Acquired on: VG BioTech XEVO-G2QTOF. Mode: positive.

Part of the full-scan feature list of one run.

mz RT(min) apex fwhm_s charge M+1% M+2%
186.956 0.08 8.7e2 5 - - -
141.959 0.61 1.7e3 7 - - -
156.014 0.70 1.7e3 3 - - -
129.020 0.70 1.3e3 3 - - -
130.017 0.71 1.2e3 3 - - -
151.035 0.71 3.7e3 4 - - -
110.009 0.72 9.5e3 3 - - -
200.973 0.72 4.7e3 2 - - -
201.975 0.72 1.7e3 2 - - -
86.993 0.72 1.1e3 3 1 13 -
112.007 0.72 1.8e3 3 - - -
202.971 0.72 1.8e3 2 - - -
105.003 0.72 9.9e2 3 - - -
128.019 0.72 7.0e3 4 - - -
111.010 0.72 1.6e3 3 - - -
114.988 0.72 2.2e3 3 - - -
198.941 0.72 8.6e2 2 - - -
132.998 0.72 3.5e3 3 1 18 21
182.963 0.72 2.0e3 2 - - -
223.989 0.72 1.9e3 2 - - -
216.950 0.73 9.6e2 2 - - -
114.103 0.75 9.8e3 3 1 7 1
131.129 0.76 7.8e3 5 - - -
320.867 0.77 3.1e3 2 - - -
322.865 0.78 1.3e3 1 1 15 -
209.009 0.78 9.9e2 3 1 12 -
794.622 0.79 1.1e3 1 - - -
1132.456 0.80 9.6e2 1 1 24 45
962.536 0.80 9.3e2 2 1 38 91
1048.481 0.80 8.7e2 1 - - -
442.795 0.80 8.6e2 3 - - -
189.160 0.80 1.4e3 5 - - -
796.613 0.80 9.9e2 3 - - -
878.575 0.80 1.4e3 2 1 17 -
628.693 0.80 1.1e3 1 - - -
207.892 0.80 9.0e2 1 - - -
1046.493 0.80 9.9e2 1 - - -
964.536 0.80 8.8e2 2 - - -
122.925 0.80 1.9e4 3 1 2 -
458.770 0.80 1.1e4 3 1 7 52
